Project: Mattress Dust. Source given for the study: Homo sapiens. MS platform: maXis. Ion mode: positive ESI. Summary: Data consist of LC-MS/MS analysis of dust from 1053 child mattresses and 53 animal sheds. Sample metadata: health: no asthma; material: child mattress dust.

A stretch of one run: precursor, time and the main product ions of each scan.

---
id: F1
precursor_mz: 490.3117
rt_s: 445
mz_values: [145.123, 487.806, 490.311]
intensity_values: [5, 8, 100]

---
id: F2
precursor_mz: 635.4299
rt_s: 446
mz_values: [133.086, 147.101, 159.137, 161.119, 165.101, 177.112, 180.101, 191.128, 199.099, 593.363, 632.064, 632.391, 632.726, 633.059, 633.397, 635.431]
intensity_values: [12, 5, 4, 4, 4, 5, 4, 7, 5, 5, 10, 10, 9, 5, 5, 100]

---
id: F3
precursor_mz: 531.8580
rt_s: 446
mz_values: [531.331]
intensity_values: [100]

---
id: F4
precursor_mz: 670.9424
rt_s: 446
mz_values: [115.113, 133.085, 147.102, 159.139, 177.112, 179.113, 199.093, 417.242, 447.260, 549.319]
intensity_values: [48, 100, 65, 40, 57, 56, 42, 41, 57, 70]

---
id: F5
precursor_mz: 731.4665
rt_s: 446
mz_values: [103.073, 133.085, 147.102, 165.097, 177.112, 191.127, 373.224, 695.423, 728.416, 731.463]
intensity_values: [8, 20, 7, 6, 11, 5, 7, 5, 5, 100]

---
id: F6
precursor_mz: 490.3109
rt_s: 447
mz_values: [487.809, 490.313]
intensity_values: [6, 100]

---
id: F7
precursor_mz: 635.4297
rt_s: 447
mz_values: [103.039, 133.086, 151.083, 612.717, 632.054, 632.727, 633.062, 635.433]
intensity_values: [4, 6, 5, 4, 5, 6, 5, 100]

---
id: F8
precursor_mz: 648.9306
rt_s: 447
mz_values: [89.058, 103.074, 131.107, 133.086, 145.123, 147.099, 159.138, 161.117, 177.111, 179.113, 186.125, 191.128, 199.101, 201.126, 235.150, 387.228, 646.729, 647.067, 647.399]
intensity_values: [24, 23, 26, 86, 29, 41, 26, 23, 70, 39, 26, 24, 30, 24, 30, 23, 96, 100, 40]

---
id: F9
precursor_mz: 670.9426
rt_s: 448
mz_values: [133.085, 135.092, 145.123, 147.102, 153.101, 159.138, 177.112, 186.117, 189.146, 203.161, 213.111, 235.158, 257.133, 389.201, 637.375]
intensity_values: [95, 41, 66, 68, 63, 100, 71, 46, 39, 49, 74, 55, 41, 38, 41]

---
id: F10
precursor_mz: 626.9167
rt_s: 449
mz_values: [101.060, 103.075, 129.091, 133.084, 134.089, 138.091, 145.119, 147.103, 159.138, 165.100, 177.113, 179.113, 186.123, 213.112, 373.216, 594.349]
intensity_values: [37, 31, 26, 100, 32, 37, 47, 53, 33, 30, 63, 29, 30, 36, 28, 26]

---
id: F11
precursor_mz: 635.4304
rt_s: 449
mz_values: [133.087, 134.089, 161.082, 161.115, 172.102, 177.110, 191.127, 199.092, 632.063, 632.384, 632.729, 635.433]
intensity_values: [13, 8, 4, 4, 5, 4, 6, 5, 5, 4, 6, 100]

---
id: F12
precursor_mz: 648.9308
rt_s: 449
mz_values: [101.094, 129.092, 133.085, 145.125, 147.102, 159.137, 161.119, 175.129, 177.111, 186.125, 189.152, 191.128, 199.095, 203.160, 219.161, 238.144, 357.150, 389.211, 461.275, 595.375, 611.374, 646.739, 647.068, 647.409]
intensity_values: [20, 44, 100, 19, 22, 48, 22, 25, 51, 24, 28, 36, 24, 21, 19, 37, 22, 30, 22, 30, 23, 45, 62, 44]

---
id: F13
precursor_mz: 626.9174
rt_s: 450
mz_values: [109.073, 129.090, 133.085, 145.121, 158.089, 159.136, 173.096, 177.113, 186.117, 191.127, 199.092, 213.107, 389.211, 403.226, 447.265, 623.388]
intensity_values: [30, 22, 100, 58, 25, 27, 30, 28, 37, 37, 65, 23, 26, 24, 22, 34]

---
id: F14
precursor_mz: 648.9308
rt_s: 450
mz_values: [101.092, 103.076, 129.086, 133.087, 145.124, 147.099, 177.114, 178.116, 179.118, 180.105, 191.127, 199.097, 205.141, 359.207, 563.332, 646.737, 647.078, 647.405]
intensity_values: [31, 49, 32, 100, 33, 50, 91, 30, 66, 44, 53, 60, 33, 61, 45, 48, 90, 41]

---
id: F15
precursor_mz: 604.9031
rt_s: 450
mz_values: [101.058, 133.085, 145.124, 147.102, 177.113, 179.115, 180.103, 191.126, 195.067, 199.096, 329.189, 373.222, 403.234, 602.453, 602.707, 603.038, 603.370]
intensity_values: [17, 66, 19, 33, 41, 18, 19, 48, 16, 20, 21, 28, 20, 17, 79, 100, 27]

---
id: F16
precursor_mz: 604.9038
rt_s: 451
mz_values: [103.074, 131.086, 133.086, 145.121, 147.101, 159.139, 177.113, 186.125, 189.149, 191.127, 199.093, 202.118, 208.135, 213.112, 249.173, 257.131, 327.209, 359.204, 601.697, 602.698, 603.039, 603.374]
intensity_values: [40, 23, 71, 35, 67, 32, 45, 41, 28, 33, 23, 26, 34, 28, 27, 25, 32, 30, 24, 72, 100, 46]

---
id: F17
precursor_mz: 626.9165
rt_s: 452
mz_values: [103.075, 133.086, 145.089, 145.123, 147.100, 158.091, 159.138, 164.108, 177.113, 191.127, 199.101, 203.166, 373.219, 403.231, 447.250, 518.324, 625.378]
intensity_values: [41, 59, 56, 50, 77, 61, 66, 67, 100, 66, 38, 55, 40, 49, 46, 57, 48]

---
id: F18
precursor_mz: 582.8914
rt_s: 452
mz_values: [101.062, 103.074, 129.090, 133.085, 145.121, 147.101, 158.091, 159.137, 177.111, 191.126, 203.166, 205.144, 213.102, 359.203, 417.242, 421.252, 433.247]
intensity_values: [42, 43, 31, 100, 55, 76, 31, 74, 67, 55, 32, 52, 42, 51, 30, 32, 30]

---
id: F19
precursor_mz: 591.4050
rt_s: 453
mz_values: [103.075, 117.051, 133.084, 147.101, 159.137, 177.111, 191.128, 199.095, 363.203, 588.030, 588.367, 588.690, 591.406]
intensity_values: [5, 7, 15, 9, 8, 6, 9, 5, 6, 10, 9, 6, 100]

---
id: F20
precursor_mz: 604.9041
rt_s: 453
mz_values: [101.059, 103.071, 131.067, 133.085, 147.100, 158.090, 159.138, 177.110, 180.107, 186.124, 189.147, 191.128, 193.132, 199.094, 315.179, 319.180, 359.207, 475.283, 602.703, 603.043, 603.374]
intensity_values: [20, 28, 27, 53, 33, 20, 31, 45, 23, 32, 21, 23, 26, 21, 22, 33, 20, 20, 45, 100, 43]

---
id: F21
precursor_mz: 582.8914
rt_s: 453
mz_values: [101.059, 103.076, 129.091, 133.084, 145.124, 147.098, 159.137, 161.116, 175.132, 177.112, 186.122, 189.146, 191.125, 199.095, 205.145, 213.111, 333.181, 349.151, 403.234, 489.300]
intensity_values: [33, 25, 28, 100, 20, 33, 30, 28, 26, 47, 20, 24, 40, 26, 24, 32, 20, 24, 24, 26]

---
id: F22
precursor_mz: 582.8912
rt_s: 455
mz_values: [117.054, 133.085, 145.121, 147.102, 159.137, 177.113, 186.124, 191.128, 199.091, 201.128, 373.220, 417.243]
intensity_values: [32, 96, 56, 44, 60, 100, 44, 68, 32, 52, 33, 35]

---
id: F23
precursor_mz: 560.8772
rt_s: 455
mz_values: [103.076, 133.085, 147.100, 159.137, 177.112, 180.105, 189.147, 235.152, 257.143, 343.212, 558.679, 559.008, 559.341]
intensity_values: [27, 52, 25, 26, 24, 26, 24, 26, 24, 23, 100, 46, 37]

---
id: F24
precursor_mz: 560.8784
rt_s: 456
mz_values: [103.075, 117.088, 133.084, 145.123, 147.102, 159.139, 177.112, 186.124, 189.148, 191.128, 217.117, 359.204, 403.231, 557.363, 558.659, 559.014]
intensity_values: [48, 49, 100, 61, 42, 42, 75, 56, 42, 65, 37, 34, 48, 35, 39, 57]

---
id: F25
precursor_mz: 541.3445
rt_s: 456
mz_values: [101.060, 103.073, 133.085, 145.125, 147.100, 158.091, 159.136, 180.101, 541.344]
intensity_values: [8, 5, 15, 9, 8, 5, 6, 6, 100]

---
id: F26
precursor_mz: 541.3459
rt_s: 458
mz_values: [103.075, 115.110, 117.056, 133.085, 147.099, 159.135, 173.111, 177.116, 191.125, 193.131, 461.275, 489.276, 538.843, 541.345]
intensity_values: [4, 3, 3, 5, 5, 7, 3, 4, 6, 4, 4, 4, 5, 100]

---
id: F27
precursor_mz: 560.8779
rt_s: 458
mz_values: [103.074, 133.085, 145.119, 147.101, 151.082, 159.138, 177.112, 186.121, 193.129, 199.096, 359.208, 373.223, 417.246, 559.017]
intensity_values: [31, 84, 48, 35, 31, 100, 73, 32, 38, 35, 29, 34, 33, 48]

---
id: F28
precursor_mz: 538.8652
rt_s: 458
mz_values: [133.085, 145.122, 159.138, 194.117, 260.127]
intensity_values: [72, 34, 100, 44, 43]

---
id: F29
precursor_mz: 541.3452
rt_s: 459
mz_values: [89.058, 133.086, 147.101, 159.137, 177.108, 203.162, 213.111, 291.111, 315.176, 345.202, 359.209, 521.282, 538.339, 541.343]
intensity_values: [3, 3, 5, 6, 3, 3, 3, 3, 4, 3, 3, 3, 6, 100]

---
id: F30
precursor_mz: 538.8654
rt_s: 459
mz_values: [133.083, 145.121, 159.136, 164.111, 189.149, 199.090, 537.331]
intensity_values: [95, 62, 100, 45, 42, 48, 60]

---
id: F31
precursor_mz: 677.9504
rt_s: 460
mz_values: [129.092, 133.084, 145.121, 147.102, 151.083, 161.119, 177.110, 186.125, 189.145, 191.127, 203.168, 389.222, 465.267, 676.081, 676.424]
intensity_values: [29, 88, 59, 33, 46, 28, 100, 44, 53, 54, 28, 36, 38, 32, 48]

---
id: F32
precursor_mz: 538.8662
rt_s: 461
mz_values: [103.073, 133.085, 145.121, 151.082, 159.136, 177.113, 186.124, 205.145, 261.106, 357.216, 489.308]
intensity_values: [50, 100, 50, 44, 47, 65, 45, 45, 66, 45, 53]

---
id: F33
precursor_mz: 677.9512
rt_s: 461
mz_values: [115.111, 129.089, 133.086, 144.074, 145.120, 147.100, 159.138, 164.111, 165.103, 172.105, 177.113, 179.117, 180.103, 186.123, 189.147, 191.128, 201.126, 203.161, 403.232, 417.232, 473.302, 533.337, 561.355, 675.410, 676.082, 676.431]
intensity_values: [20, 21, 100, 22, 75, 30, 44, 20, 22, 35, 77, 29, 20, 45, 22, 28, 26, 22, 22, 23, 25, 19, 27, 19, 61, 55]

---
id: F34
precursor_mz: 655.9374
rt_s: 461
mz_values: [101.096, 103.037, 103.073, 133.084, 145.123, 147.101, 148.105, 157.102, 159.138, 164.111, 172.106, 177.114, 186.119, 189.147, 191.127, 199.094, 201.129, 208.133, 373.225, 447.252]
intensity_values: [26, 29, 41, 88, 77, 58, 26, 27, 60, 29, 28, 100, 28, 44, 42, 38, 51, 28, 25, 31]

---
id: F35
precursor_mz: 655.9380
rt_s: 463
mz_values: [133.085, 140.092, 144.074, 145.121, 147.101, 151.082, 159.138, 161.116, 164.113, 172.106, 177.112, 179.115, 189.149, 191.126, 195.109, 199.093, 201.126, 203.165, 205.144, 208.136, 223.137, 230.145, 305.231, 359.213, 403.226, 417.247, 563.335]
intensity_values: [74, 24, 26, 83, 24, 31, 45, 24, 40, 48, 89, 39, 41, 100, 33, 35, 30, 32, 30, 43, 30, 25, 22, 55, 23, 29, 24]

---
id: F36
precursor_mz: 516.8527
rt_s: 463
mz_values: [133.089, 147.100, 177.113, 184.077, 191.126, 341.227, 359.213]
intensity_values: [59, 59, 63, 51, 100, 51, 49]

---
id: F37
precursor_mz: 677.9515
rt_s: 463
mz_values: [101.059, 101.096, 103.073, 117.088, 129.091, 133.085, 145.121, 147.101, 151.083, 159.138, 177.112, 178.113, 179.116, 180.104, 186.122, 191.127, 193.131, 194.117, 195.105, 203.164, 213.109, 219.158, 221.141, 403.227, 463.299, 675.755, 676.087, 676.421]
intensity_values: [27, 16, 22, 25, 31, 100, 19, 23, 17, 26, 45, 17, 19, 35, 26, 18, 23, 17, 20, 21, 37, 17, 18, 17, 22, 29, 47, 63]

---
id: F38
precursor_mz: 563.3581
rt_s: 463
mz_values: [133.086, 147.102, 159.138, 173.118, 199.099, 208.140, 267.171, 417.243, 563.356]
intensity_values: [10, 6, 6, 5, 6, 5, 5, 5, 100]

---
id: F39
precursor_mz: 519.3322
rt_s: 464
mz_values: [101.058, 133.086, 134.088, 145.120, 177.114, 373.225, 516.831, 519.330]
intensity_values: [4, 11, 5, 6, 5, 6, 6, 100]

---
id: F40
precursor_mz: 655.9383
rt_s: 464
mz_values: [101.056, 101.093, 102.063, 103.073, 117.092, 133.086, 134.090, 145.124, 158.094, 159.134, 177.112, 179.117, 186.122, 189.150, 191.127, 193.128, 202.117, 203.163, 205.141, 208.138, 213.110, 215.145, 221.139, 230.149, 249.167, 259.168, 417.244, 654.411]
intensity_values: [23, 40, 20, 21, 21, 100, 34, 24, 21, 42, 54, 52, 40, 23, 38, 22, 20, 22, 35, 44, 20, 20, 31, 28, 21, 20, 21, 25]

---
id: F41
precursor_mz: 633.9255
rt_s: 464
mz_values: [103.075, 129.091, 133.085, 145.121, 147.101, 157.098, 159.138, 173.099, 177.111, 179.115, 186.126, 189.147, 191.126, 199.098, 203.162, 213.113, 230.150, 235.165, 243.114, 249.172, 327.213, 389.216, 419.265, 431.256, 595.356, 630.399, 632.050, 632.408]
intensity_values: [16, 22, 100, 38, 21, 18, 16, 23, 49, 42, 19, 22, 27, 17, 25, 14, 15, 21, 15, 15, 15, 17, 16, 18, 14, 19, 39, 89]

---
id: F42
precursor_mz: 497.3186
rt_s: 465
mz_values: [177.116, 184.072, 301.003, 495.313, 497.317]
intensity_values: [5, 10, 5, 5, 100]

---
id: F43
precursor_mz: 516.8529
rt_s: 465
mz_values: [133.085, 145.122, 147.101, 157.099]
intensity_values: [88, 100, 56, 65]

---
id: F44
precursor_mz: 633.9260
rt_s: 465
mz_values: [101.059, 131.108, 133.086, 145.121, 147.102, 159.136, 161.117, 177.113, 179.116, 186.122, 189.147, 191.126, 194.100, 199.092, 213.105, 257.131, 315.175, 345.183, 359.208, 407.229, 417.245, 429.284, 447.272, 507.298, 577.368, 631.376, 632.055, 632.385]
intensity_values: [27, 20, 99, 62, 37, 64, 31, 69, 37, 23, 33, 41, 21, 25, 29, 22, 24, 34, 25, 21, 21, 21, 23, 21, 26, 23, 100, 61]

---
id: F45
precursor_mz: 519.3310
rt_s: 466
mz_values: [133.085, 159.138, 177.108, 305.129, 517.332, 519.331]
intensity_values: [7, 4, 4, 4, 4, 100]

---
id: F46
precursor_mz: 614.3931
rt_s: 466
mz_values: [101.059, 103.076, 133.085, 145.125, 147.097, 159.139, 161.118, 165.099, 177.111, 186.124, 189.150, 191.129, 193.133, 221.138, 403.236, 447.273, 461.269, 611.376, 611.890, 612.039, 612.380, 612.710, 614.391]
intensity_values: [3, 3, 16, 5, 6, 6, 7, 5, 6, 7, 3, 5, 5, 6, 4, 3, 3, 4, 5, 3, 7, 5, 100]

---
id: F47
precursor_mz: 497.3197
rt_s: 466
mz_values: [133.086, 147.105, 159.139, 184.073, 494.300, 497.316]
intensity_values: [7, 4, 4, 14, 6, 100]

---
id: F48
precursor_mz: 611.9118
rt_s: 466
mz_values: [101.057, 103.075, 129.089, 133.085, 145.120, 147.100, 159.138, 172.110, 175.096, 177.113, 179.116, 186.124, 189.151, 191.127, 199.092, 201.135, 213.109, 345.185, 391.246, 415.259, 417.240, 489.306, 563.351, 578.347]
intensity_values: [67, 37, 38, 93, 75, 65, 97, 44, 36, 100, 48, 51, 59, 37, 43, 49, 42, 53, 38, 37, 41, 43, 36, 47]

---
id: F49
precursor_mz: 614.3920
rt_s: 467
mz_values: [131.070, 133.084, 143.105, 145.123, 146.124, 147.099, 177.109, 186.124, 189.147, 191.128, 205.147, 208.136, 224.133, 229.144, 345.196, 507.978, 611.391, 612.049, 612.380, 612.708, 612.874, 614.391]
intensity_values: [3, 8, 3, 7, 3, 7, 6, 3, 4, 3, 3, 3, 3, 3, 5, 3, 5, 4, 8, 4, 3, 100]

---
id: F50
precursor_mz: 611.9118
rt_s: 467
mz_values: [101.060, 103.077, 133.085, 144.076, 145.120, 146.125, 147.101, 159.138, 169.081, 172.106, 177.115, 179.114, 191.129, 193.134, 203.161, 205.146, 208.138, 227.124, 235.157, 252.171, 345.191, 360.206, 373.221, 377.222, 389.218, 403.235, 447.251, 533.339]
intensity_values: [18, 27, 100, 26, 41, 18, 21, 39, 19, 17, 25, 17, 28, 18, 25, 19, 18, 23, 17, 17, 21, 18, 23, 19, 17, 21, 20, 34]

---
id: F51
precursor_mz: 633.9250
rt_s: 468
mz_values: [101.055, 101.097, 103.072, 129.089, 133.086, 144.078, 145.121, 147.102, 158.090, 159.137, 173.111, 177.112, 179.116, 186.121, 191.124, 193.132, 199.094, 203.161, 213.110, 230.155, 293.196, 373.223, 403.232, 523.304, 563.340, 579.349, 632.051, 632.394]
intensity_values: [20, 21, 27, 34, 88, 33, 31, 54, 29, 40, 28, 65, 21, 39, 27, 22, 23, 41, 41, 32, 21, 27, 24, 23, 21, 23, 100, 87]
